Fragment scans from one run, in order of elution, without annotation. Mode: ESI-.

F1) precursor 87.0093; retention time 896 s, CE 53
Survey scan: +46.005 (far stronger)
53.1303	29
60.2433	29
60.9842	32
87.0097	100

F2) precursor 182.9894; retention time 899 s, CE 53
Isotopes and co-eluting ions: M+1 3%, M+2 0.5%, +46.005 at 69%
68.9958	100
112.9871	27

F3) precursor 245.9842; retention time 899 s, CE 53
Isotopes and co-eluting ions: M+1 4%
61.9883	100
91.9915	2

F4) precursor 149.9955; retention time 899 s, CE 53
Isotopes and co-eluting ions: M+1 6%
55.0427	54
68.9610	63
83.0610	57
91.9929	81
113.0751	59
139.1075	62
149.9961	100

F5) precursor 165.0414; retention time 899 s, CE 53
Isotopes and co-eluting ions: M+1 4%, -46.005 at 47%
75.0091	17
79.9579	15
91.9923	15
96.9611	100
142.1801	9
165.0430	12

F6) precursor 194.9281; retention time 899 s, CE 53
59.0138	2
75.0090	4
79.9577	16
96.9611	100

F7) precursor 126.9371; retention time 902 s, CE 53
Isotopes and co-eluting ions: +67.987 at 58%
82.9465	100
82.9841	13
91.9887	15
97.9973	13
99.1314	15

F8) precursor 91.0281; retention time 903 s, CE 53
71.9191	86
88.1889	100

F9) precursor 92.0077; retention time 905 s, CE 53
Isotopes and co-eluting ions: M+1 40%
59.7547	100
60.5200	89
75.7721	100

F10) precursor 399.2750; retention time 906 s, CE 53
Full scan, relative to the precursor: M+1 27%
52.1293	79
55.3192	75
59.5772	71
108.3227	100
148.5937	88

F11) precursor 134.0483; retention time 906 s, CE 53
91.9912	66
107.0378	41
111.8861	22
116.0085	26
123.9709	23
134.0490	100

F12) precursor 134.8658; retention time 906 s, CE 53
65.0145	25
66.0098	22
81.0897	11
89.0250	30
91.9934	24
92.0261	100
97.8765	12
134.8666	79

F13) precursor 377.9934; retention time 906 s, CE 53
71.0380	6
71.9869	6
79.9580	32
91.9916	22
96.9611	100
144.0296	6
157.1716	6
167.1833	7

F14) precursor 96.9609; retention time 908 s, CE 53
78.9595	2
79.9578	36
96.9612	100

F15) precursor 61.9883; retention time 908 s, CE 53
61.9883	100

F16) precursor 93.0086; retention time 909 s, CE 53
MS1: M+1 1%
50.3744	83
55.0672	86
74.2018	100

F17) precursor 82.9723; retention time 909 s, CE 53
51.4504	82
72.2392	100
79.0897	91

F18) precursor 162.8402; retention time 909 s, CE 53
69.8389	23
91.9897	28
97.3433	21
145.6266	25
162.8403	100

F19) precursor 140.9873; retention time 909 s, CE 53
62.6676	81
84.7909	94
124.4812	85
130.6269	100

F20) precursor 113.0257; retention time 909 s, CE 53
68.9958	100
91.9887	2

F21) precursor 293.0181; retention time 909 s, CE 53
55.5903	9
59.4106	11
63.7175	11
66.6261	9
79.9577	23
91.9922	28
96.9609	100
116.4831	10
122.6034	10
124.6784	11
135.6744	11
138.5132	10

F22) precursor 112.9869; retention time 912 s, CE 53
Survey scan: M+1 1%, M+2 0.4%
68.9958	100
112.9871	4

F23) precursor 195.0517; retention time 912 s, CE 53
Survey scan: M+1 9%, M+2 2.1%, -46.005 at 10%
59.0138	3
71.0140	3
75.0090	12
79.9577	16
91.9925	3
96.9611	100
129.0214	2
195.0522	8

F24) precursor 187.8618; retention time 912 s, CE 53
61.9883	100
91.9930	12
105.0511	7
141.8693	59
159.8800	34

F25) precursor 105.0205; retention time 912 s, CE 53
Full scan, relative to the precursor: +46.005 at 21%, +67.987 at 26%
50.9145	10
59.0137	100
91.9889	14
105.0206	22

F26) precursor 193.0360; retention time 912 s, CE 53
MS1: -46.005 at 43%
79.9577	95
85.0949	68
91.9893	100
96.9617	83

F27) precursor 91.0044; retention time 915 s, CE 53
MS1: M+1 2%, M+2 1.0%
50.2679	99
64.6712	100

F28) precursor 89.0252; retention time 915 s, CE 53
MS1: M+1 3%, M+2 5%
59.9813	1
71.0139	4
87.0093	2
89.0251	100

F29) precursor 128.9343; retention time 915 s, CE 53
50.7034	17
54.0943	17
57.7882	16
62.8468	15
71.0319	15
84.9437	100
86.3560	15
108.7192	15
109.3115	16
113.9827	15

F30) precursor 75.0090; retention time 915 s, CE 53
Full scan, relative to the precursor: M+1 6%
55.2730	10
60.3902	9
75.0091	100

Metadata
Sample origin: Mus musculus
Instrument: Thermo Q Exactive Orbitrap
Preparation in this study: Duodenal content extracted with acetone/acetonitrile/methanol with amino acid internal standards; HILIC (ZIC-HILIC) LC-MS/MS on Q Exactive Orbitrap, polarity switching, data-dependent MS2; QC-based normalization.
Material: duodenum intestinal content
Treatment: vehicle (saline)
Time: 4 h after injection
Sample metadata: chromatography: HILIC; Merck SeQuant ZIC-HILIC (150 x 2.1 mm, 5 µm); sample source: Intestinal content
Title: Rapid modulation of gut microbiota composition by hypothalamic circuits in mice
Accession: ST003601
